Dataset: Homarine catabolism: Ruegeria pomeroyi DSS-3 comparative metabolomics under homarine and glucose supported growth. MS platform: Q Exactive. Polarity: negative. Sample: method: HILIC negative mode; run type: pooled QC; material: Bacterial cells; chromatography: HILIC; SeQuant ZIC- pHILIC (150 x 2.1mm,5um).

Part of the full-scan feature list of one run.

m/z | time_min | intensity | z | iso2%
150.0662 | 6.60 | 1.1e5 | - | -
122.0348 | 6.60 | 1.1e5 | - | -
157.0509 | 6.60 | 1.1e5 | - | -
175.0617 | 6.60 | 1.0e5 | - | -
171.0667 | 6.60 | 1.0e5 | - | -
138.0662 | 6.60 | 9.5e4 | - | -
134.0712 | 6.60 | 9.3e4 | - | -
179.0566 | 6.60 | 8.6e4 | - | -
108.0191 | 6.60 | 8.5e4 | - | -
146.0713 | 6.60 | 7.4e4 | - | -
160.0619 | 6.60 | 6.9e4 | - | -
202.0726 | 6.60 | 5.9e4 | - | -
61.0167 | 6.62 | 1.4e5 | - | -
121.0508 | 6.62 | 3.4e5 | - | -
163.0979 | 6.62 | 1.2e5 | - | -
61.0174 | 6.62 | 7.0e4 | - | -
100.9843 | 6.64 | 6.8e4 | - | -
96.9761 | 6.65 | 3.2e5 | - | -
292.8913 | 6.65 | 8.5e4 | - | -
101.0595 | 6.65 | 8.4e4 | - | -
61.0005 | 6.65 | 8.0e4 | - | -
214.0812 | 6.66 | 9.3e4 | - | -
123.0552 | 6.67 | 3.8e5 | - | -
66.0085 | 6.67 | 3.6e5 | - | -
92.0241 | 6.67 | 3.6e5 | - | -
186.0777 | 6.67 | 3.4e5 | - | -
108.0554 | 6.67 | 3.3e5 | - | -
162.0664 | 6.67 | 3.0e5 | - | -
124.0504 | 6.67 | 2.9e5 | - | -
146.0713 | 6.67 | 2.7e5 | - | -
119.0239 | 6.67 | 2.7e5 | - | -
189.0774 | 6.67 | 2.7e5 | - | -
177.0773 | 6.67 | 2.7e5 | - | -
172.0620 | 6.67 | 2.6e5 | - | -
68.0129 | 6.67 | 2.6e5 | - | -
90.0085 | 6.67 | 2.4e5 | - | -
173.0823 | 6.67 | 2.3e5 | - | -
149.0458 | 6.67 | 2.3e5 | - | -
95.0238 | 6.67 | 2.3e5 | - | -
110.0347 | 6.67 | 2.3e5 | - | -
133.0396 | 6.67 | 2.2e5 | - | -
65.0132 | 6.67 | 2.2e5 | - | -
160.0619 | 6.67 | 2.2e5 | - | -
138.0662 | 6.67 | 2.1e5 | - | -
144.0556 | 6.67 | 2.0e5 | - | -
161.0458 | 6.67 | 1.8e5 | - | -
96.9588 | 6.67 | 1.8e5 | - | -
108.0191 | 6.67 | 1.8e5 | - | -
191.0931 | 6.67 | 1.8e5 | - | -
198.0778 | 6.67 | 1.8e5 | - | -
174.0775 | 6.67 | 1.7e5 | - | -
134.0712 | 6.67 | 1.7e5 | - | -
190.0726 | 6.67 | 1.5e5 | - | -
151.0615 | 6.67 | 1.5e5 | - | -
96.0554 | 6.67 | 1.5e5 | - | -
187.0618 | 6.67 | 1.5e5 | - | -
97.0394 | 6.67 | 1.5e5 | - | -
135.0553 | 6.67 | 1.4e5 | - | -
164.0819 | 6.67 | 1.4e5 | - | -
161.0823 | 6.67 | 1.4e5 | - | -
146.0349 | 6.67 | 1.4e5 | - | -
160.0506 | 6.67 | 1.4e5 | - | -
173.0459 | 6.67 | 1.3e5 | - | -
111.0551 | 6.67 | 1.3e5 | - | -
184.0619 | 6.67 | 1.3e5 | - | -
162.0776 | 6.67 | 1.2e5 | - | -
93.0081 | 6.67 | 1.2e5 | - | -
165.0771 | 6.67 | 1.1e5 | - | -
164.0455 | 6.67 | 1.1e5 | - | -
137.0345 | 6.67 | 1.1e5 | - | -
158.0461 | 6.67 | 1.1e5 | - | -
125.0345 | 6.67 | 1.1e5 | - | -
188.0929 | 6.67 | 1.0e5 | - | -
116.0242 | 6.67 | 9.6e4 | - | -
183.0667 | 6.67 | 8.2e4 | - | -
127.0501 | 6.67 | 7.9e4 | - | -
139.0502 | 6.67 | 7.9e4 | - | -
152.0455 | 6.67 | 7.8e4 | - | -
123.0188 | 6.67 | 7.7e4 | - | -
89.0132 | 6.67 | 7.6e4 | - | -
123.0664 | 6.67 | 7.3e4 | - | -
140.0454 | 6.67 | 6.9e4 | - | -
119.0603 | 6.67 | 6.8e4 | - | -
67.0289 | 6.67 | 6.7e4 | - | -
117.0188 | 6.67 | 6.1e4 | - | -
73.0282 | 6.69 | 8.9e4 | - | -
61.0167 | 6.70 | 1.1e5 | - | -
61.0169 | 6.72 | 7.7e4 | - | -
96.9762 | 6.72 | 3.0e5 | - | -
61.0165 | 6.76 | 7.2e4 | - | -
91.0289 | 6.81 | 2.1e5 | - | -
122.0347 | 6.81 | 6.3e4 | - | -
61.0169 | 6.82 | 7.6e4 | - | -
61.0166 | 6.83 | 1.2e5 | - | -
126.9969 | 6.85 | 3.1e5 | - | -
61.0172 | 6.88 | 7.6e4 | - | -
128.0341 | 6.90 | 1.7e5 | - | -
61.0165 | 6.91 | 9.2e4 | - | -
96.9761 | 6.91 | 2.9e5 | - | -
61.0006 | 6.92 | 7.5e4 | - | -
121.0508 | 6.93 | 8.7e4 | - | -
214.0813 | 6.93 | 7.4e4 | - | -
118.0398 | 6.95 | 7.9e4 | - | -
159.0666 | 6.95 | 6.7e4 | - | -
61.0172 | 6.98 | 8.6e4 | - | -
61.0006 | 6.98 | 7.3e4 | - | -
81.0445 | 7.00 | 3.8e5 | - | -
350.8603 | 7.00 | 9.1e4 | - | -
99.9245 | 7.03 | 1.4e5 | - | -
61.0006 | 7.04 | 7.2e4 | - | -
61.0167 | 7.04 | 1.4e5 | - | -
61.0172 | 7.05 | 9.5e4 | - | -
65.0132 | 7.06 | 1.5e5 | - | -
130.0862 | 7.06 | 7.6e4 | - | -
134.0348 | 7.09 | 8.4e4 | - | -
100.9843 | 7.09 | 7.4e4 | - | -
140.9850 | 7.13 | 1.2e5 | - | -
96.9762 | 7.14 | 2.8e5 | - | -
159.0288 | 7.14 | 8.8e4 | - | -
96.9761 | 7.16 | 2.6e5 | - | -
61.0165 | 7.16 | 1.3e5 | - | -
61.0169 | 7.17 | 1.2e5 | - | -
107.0238 | 7.17 | 6.2e4 | - | -
109.0395 | 7.19 | 3.8e5 | - | -
82.0398 | 7.19 | 2.8e5 | - | -
121.0507 | 7.19 | 1.9e5 | - | -
66.0085 | 7.19 | 9.4e4 | - | -
95.0238 | 7.19 | 6.5e4 | - | -
96.9761 | 7.19 | 2.8e5 | - | -
124.9902 | 7.23 | 7.1e4 | - | -
109.0394 | 7.23 | 2.4e5 | - | -
73.0282 | 7.23 | 8.8e4 | - | -
61.0168 | 7.25 | 1.5e5 | - | -
98.9478 | 7.26 | 3.2e5 | - | -
101.0595 | 7.26 | 8.7e4 | - | -
114.9329 | 7.26 | 2.7e5 | - | -
118.9257 | 7.27 | 1.5e5 | - | -
151.0615 | 7.27 | 2.1e5 | - | -
192.9107 | 7.27 | 1.9e5 | - | -
61.0166 | 7.27 | 1.3e5 | - | -
162.0412 | 7.27 | 1.3e5 | - | -
109.0395 | 7.28 | 2.9e5 | 1 | -
91.0289 | 7.28 | 2.0e5 | - | -
145.0509 | 7.28 | 1.4e5 | - | -
136.0505 | 7.28 | 9.1e4 | - | -
118.0398 | 7.28 | 8.4e4 | - | -
133.0508 | 7.28 | 8.3e4 | - | -
150.0663 | 7.28 | 7.3e4 | - | -
131.0352 | 7.28 | 7.2e4 | - | -
171.0667 | 7.28 | 7.0e4 | - | -
157.0509 | 7.28 | 6.8e4 | - | -
159.0665 | 7.28 | 6.6e4 | - | -
61.0010 | 7.28 | 7.3e4 | - | -
73.0282 | 7.30 | 9.0e4 | - | -
131.0352 | 7.30 | 7.6e4 | - | -
99.9245 | 7.32 | 1.5e5 | - | -
131.0832 | 7.32 | 1.0e5 | - | -
61.0163 | 7.34 | 6.5e4 | - | -
91.0208 | 7.34 | 6.2e4 | - | -
196.9027 | 7.35 | 1.6e5 | - | -
133.0508 | 7.35 | 8.0e4 | - | -
147.0666 | 7.35 | 6.0e4 | - | -
122.0348 | 7.35 | 7.5e4 | - | -
61.0167 | 7.37 | 9.5e4 | - | -
61.0171 | 7.37 | 1.1e5 | - | -
273.8830 | 7.39 | 9.8e4 | - | -
131.0832 | 7.41 | 1.6e5 | - | -
118.0398 | 7.43 | 9.5e4 | - | -
77.9683 | 7.44 | 1.1e5 | - | -
115.0326 | 7.44 | 6.6e4 | - | -
132.0555 | 7.46 | 2.8e5 | - | -
171.0667 | 7.46 | 8.8e4 | - | -
140.9181 | 7.48 | 3.2e5 | - | -
61.0173 | 7.48 | 6.9e4 | - | -
214.0814 | 7.50 | 8.4e4 | - | -
332.8591 | 7.51 | 2.4e5 | - | -
157.0509 | 7.53 | 7.5e4 | - | -
61.0165 | 7.54 | 2.6e5 | - | -
107.0354 | 7.55 | 2.6e5 | - | -
61.0169 | 7.55 | 2.6e5 | - | -
61.0165 | 7.56 | 1.0e5 | - | -
92.0241 | 7.57 | 2.1e5 | - | -
145.0509 | 7.57 | 1.8e5 | - | -
147.0665 | 7.57 | 7.1e4 | - | -
125.0345 | 7.57 | 6.4e4 | - | -
138.0662 | 7.57 | 6.3e4 | - | -
61.0013 | 7.57 | 8.2e4 | - | -
169.8487 | 7.58 | 7.8e4 | - | -
91.0208 | 7.58 | 7.2e4 | - | -
132.0556 | 7.61 | 3.2e5 | - | -
65.0132 | 7.61 | 1.9e5 | - | -
92.0241 | 7.61 | 1.7e5 | - | -
105.0445 | 7.61 | 1.3e5 | - | -
131.0352 | 7.61 | 1.2e5 | - | -
148.0505 | 7.61 | 1.2e5 | - | -
130.0399 | 7.61 | 1.1e5 | - | -
171.0666 | 7.61 | 1.1e5 | - | -
163.0615 | 7.61 | 8.8e4 | - | -
118.0398 | 7.61 | 8.7e4 | - | -
157.0509 | 7.61 | 8.5e4 | - | -
159.0666 | 7.61 | 7.4e4 | - | -
175.0616 | 7.61 | 6.1e4 | - | -
96.9762 | 7.64 | 3.8e5 | - | -
78.9656 | 7.64 | 9.5e4 | - | -
61.0169 | 7.64 | 2.8e5 | - | -
303.6810 | 7.65 | 3.6e5 | - | -
96.9835 | 7.66 | 1.1e5 | - | -
73.0282 | 7.67 | 1.0e5 | - | -
121.0508 | 7.68 | 3.4e5 | - | -
163.0616 | 7.68 | 1.3e5 | - | -
135.0665 | 7.68 | 9.5e4 | - | -
391.6663 | 7.68 | 6.0e4 | - | -
176.8488 | 7.68 | 2.5e5 | - | -
305.6790 | 7.68 | 2.0e5 | - | -
100.9843 | 7.68 | 8.1e4 | - | -
84.0078 | 7.69 | 6.5e4 | - | -
61.0163 | 7.69 | 1.9e5 | - | -
61.0006 | 7.69 | 1.3e5 | - | -
299.6849 | 7.69 | 1.0e5 | - | -
159.0666 | 7.71 | 3.6e5 | - | -
136.0505 | 7.71 | 3.3e5 | - | -
175.0617 | 7.71 | 3.3e5 | - | -
105.0445 | 7.71 | 3.3e5 | - | -
135.0665 | 7.71 | 3.0e5 | - | -
122.0348 | 7.71 | 2.8e5 | - | -
150.0663 | 7.71 | 2.6e5 | - | -
146.0713 | 7.71 | 2.6e5 | - | -
186.0777 | 7.71 | 2.5e5 | - | -
96.9588 | 7.71 | 2.5e5 | - | -
173.0823 | 7.71 | 2.3e5 | - | -
123.0552 | 7.71 | 2.3e5 | - | -
108.0554 | 7.71 | 2.1e5 | - | -
162.0664 | 7.71 | 2.1e5 | - | -
92.0241 | 7.71 | 2.1e5 | - | -
66.0085 | 7.71 | 2.0e5 | - | -
189.0774 | 7.71 | 2.0e5 | - | -
177.0773 | 7.71 | 1.9e5 | - | -
172.0619 | 7.71 | 1.8e5 | - | -
124.0504 | 7.71 | 1.7e5 | - | -
90.0085 | 7.71 | 1.6e5 | - | -
160.0619 | 7.71 | 1.6e5 | - | -
144.0556 | 7.71 | 1.5e5 | - | -
95.0238 | 7.71 | 1.5e5 | - | -
138.0662 | 7.71 | 1.5e5 | - | -
222.7643 | 7.71 | 1.3e5 | - | -
161.0458 | 7.71 | 1.3e5 | - | -
149.0458 | 7.71 | 1.3e5 | - | -
133.0396 | 7.71 | 1.2e5 | - | -
108.0191 | 7.71 | 1.2e5 | - | -
134.0713 | 7.71 | 1.1e5 | - | -
173.0459 | 7.71 | 1.0e5 | - | -
96.0554 | 7.71 | 9.0e4 | - | -
137.0346 | 7.71 | 8.7e4 | - | -
164.0455 | 7.71 | 7.1e4 | - | -
127.0501 | 7.71 | 7.1e4 | - | -
182.8241 | 7.73 | 1.7e5 | - | -
301.6829 | 7.74 | 3.1e5 | - | -
61.1153 | 7.74 | 8.1e4 | - | -
160.8420 | 7.74 | 7.6e4 | - | -
307.6773 | 7.74 | 6.5e4 | - | -
97.0394 | 7.75 | 3.8e5 | - | -
144.0557 | 7.75 | 3.8e5 | - | -
189.0774 | 7.75 | 3.7e5 | - | -
90.0085 | 7.75 | 3.7e5 | - | -
96.9588 | 7.75 | 3.7e5 | - | -
65.0132 | 7.75 | 3.7e5 | - | -
98.9478 | 7.75 | 3.2e5 | - | -
110.0347 | 7.75 | 2.8e5 | - | -
133.0396 | 7.75 | 2.6e5 | - | -
98.0235 | 7.75 | 2.5e5 | - | -
111.0551 | 7.75 | 2.4e5 | - | -
96.0554 | 7.75 | 2.3e5 | - | -
65.9973 | 7.75 | 2.1e5 | - | -
161.0823 | 7.75 | 2.0e5 | - | -
111.0187 | 7.75 | 1.8e5 | - | -
93.0082 | 7.75 | 1.8e5 | - | -
125.0344 | 7.75 | 1.8e5 | - | -
137.0346 | 7.75 | 1.5e5 | - | -
99.0187 | 7.75 | 1.4e5 | - | -
188.0929 | 7.75 | 1.3e5 | - | -
119.0603 | 7.75 | 1.1e5 | - | -
102.0548 | 7.75 | 1.0e5 | - | -
135.0301 | 7.75 | 9.7e4 | - | -
224.7624 | 7.75 | 9.0e4 | - | -
96.0078 | 7.75 | 8.7e4 | - | -
187.0975 | 7.75 | 8.5e4 | - | -
123.0188 | 7.75 | 8.4e4 | - | -
87.0075 | 7.75 | 7.9e4 | - | -
100.0391 | 7.75 | 7.8e4 | - | -
103.0388 | 7.75 | 7.2e4 | - | -
74.0235 | 7.75 | 6.7e4 | - | -
101.0344 | 7.75 | 6.6e4 | - | -
100.0027 | 7.75 | 5.9e4 | - | -
61.0164 | 7.75 | 2.1e5 | - | -
356.8752 | 7.79 | 7.7e4 | - | -
218.8955 | 7.79 | 7.6e4 | - | -
61.0167 | 7.80 | 1.8e5 | - | -
61.0008 | 7.80 | 9.7e4 | - | -
184.8221 | 7.80 | 9.3e4 | - | -
358.8732 | 7.83 | 8.4e4 | - | -
216.8532 | 7.83 | 6.3e4 | - | -
61.0006 | 7.83 | 1.2e5 | - | -
182.8396 | 7.85 | 1.4e5 | - | -
267.0734 | 7.85 | 7.2e4 | - | -
108.0555 | 7.86 | 3.8e5 | - | -
149.0458 | 7.86 | 3.4e5 | - | -
124.0505 | 7.86 | 3.3e5 | - | -
177.0773 | 7.86 | 3.3e5 | - | -
98.9478 | 7.86 | 3.2e5 | - | -
134.0712 | 7.86 | 3.2e5 | - | -
95.0238 | 7.86 | 2.9e5 | - | -
65.0132 | 7.86 | 2.8e5 | - | -
158.0463 | 7.86 | 2.6e5 | - | -
161.0459 | 7.86 | 2.6e5 | - | -
138.0662 | 7.86 | 2.5e5 | - | -
116.0242 | 7.86 | 2.4e5 | - | -
160.0507 | 7.86 | 2.3e5 | - | -
97.0394 | 7.86 | 2.0e5 | - | -
173.0460 | 7.86 | 2.0e5 | - | -
110.0347 | 7.86 | 1.9e5 | - | -
164.0820 | 7.86 | 1.7e5 | - | -
134.8936 | 7.86 | 1.6e5 | - | -
117.0192 | 7.86 | 1.6e5 | - | -
96.0554 | 7.86 | 1.6e5 | - | -
93.0081 | 7.86 | 1.5e5 | - | -
111.0551 | 7.86 | 1.5e5 | - | -
188.0929 | 7.86 | 1.3e5 | - | -
165.0772 | 7.86 | 1.3e5 | - | -
125.0345 | 7.86 | 1.3e5 | - | -
164.0456 | 7.86 | 1.2e5 | - | -
139.0502 | 7.86 | 1.1e5 | - | -
111.0187 | 7.86 | 1.0e5 | - | -
152.0456 | 7.86 | 9.3e4 | - | -
137.0345 | 7.86 | 9.2e4 | - | -
242.1040 | 7.86 | 9.2e4 | - | -
119.0603 | 7.86 | 9.0e4 | - | -
113.0344 | 7.86 | 8.0e4 | - | -
94.0286 | 7.86 | 7.8e4 | - | -
220.7663 | 7.86 | 7.6e4 | - | -
123.0188 | 7.86 | 7.6e4 | - | -
114.0184 | 7.86 | 6.4e4 | - | -
135.0300 | 7.86 | 6.3e4 | - | -
61.0165 | 7.89 | 2.2e5 | - | -
174.9059 | 7.89 | 6.3e4 | - | -
159.0666 | 7.90 | 3.9e5 | - | -
122.0348 | 7.90 | 3.6e5 | - | -
134.0713 | 7.90 | 3.4e5 | - | -
150.0662 | 7.90 | 3.4e5 | - | -
175.0617 | 7.90 | 3.3e5 | - | -
173.0823 | 7.90 | 3.2e5 | - | -
105.0445 | 7.90 | 3.1e5 | - | -
123.0552 | 7.90 | 3.0e5 | - | -
124.0504 | 7.90 | 2.8e5 | - | -
186.0777 | 7.90 | 2.8e5 | - | -
146.0713 | 7.90 | 2.8e5 | - | -
68.0129 | 7.90 | 2.7e5 | - | -
108.0555 | 7.90 | 2.6e5 | - | -
95.0238 | 7.90 | 2.5e5 | - | -
162.0663 | 7.90 | 2.3e5 | - | -
198.0778 | 7.90 | 2.1e5 | - | -
138.0662 | 7.90 | 2.0e5 | - | -
144.0556 | 7.90 | 2.0e5 | - | -
177.0773 | 7.90 | 2.0e5 | - | -
108.0191 | 7.90 | 1.9e5 | - | -
189.0774 | 7.90 | 1.8e5 | - | -
96.9588 | 7.90 | 1.7e5 | - | -
90.0085 | 7.90 | 1.6e5 | - | -
149.0458 | 7.90 | 1.6e5 | - | -
97.0394 | 7.90 | 1.4e5 | - | -
187.0618 | 7.90 | 1.3e5 | - | -
125.0344 | 7.90 | 1.3e5 | - | -
96.0554 | 7.90 | 1.2e5 | - | -
161.0458 | 7.90 | 1.2e5 | - | -
111.0188 | 7.90 | 1.0e5 | - | -
161.0824 | 7.90 | 9.9e4 | - | -
146.0349 | 7.90 | 8.7e4 | - | -
113.0345 | 7.90 | 8.6e4 | - | -
119.0239 | 7.90 | 8.3e4 | - | -
137.0346 | 7.90 | 8.2e4 | - | -
133.0396 | 7.90 | 7.9e4 | - | -
152.0456 | 7.90 | 7.3e4 | - | -
93.0333 | 7.91 | 7.6e4 | - | -
176.9039 | 7.94 | 7.2e4 | - | -
253.8834 | 7.95 | 1.1e5 | - | -
96.9835 | 7.95 | 1.1e5 | - | -
133.0508 | 7.96 | 2.6e5 | - | -
118.0398 | 7.96 | 2.3e5 | - | -
171.0667 | 7.96 | 2.2e5 | - | -
121.0507 | 7.96 | 2.1e5 | - | -
131.0352 | 7.96 | 2.0e5 | - | -
130.0399 | 7.96 | 1.9e5 | - | -
157.0509 | 7.96 | 1.8e5 | - | -
147.0665 | 7.96 | 1.4e5 | - | -
107.0432 | 7.96 | 1.4e5 | - | -
159.0667 | 7.96 | 1.4e5 | - | -
186.0777 | 7.96 | 1.1e5 | - | -
175.0617 | 7.96 | 1.0e5 | - | -
172.0620 | 7.96 | 7.1e4 | - | -
189.0772 | 7.96 | 6.6e4 | - | -
61.0165 | 7.97 | 2.4e5 | - | -
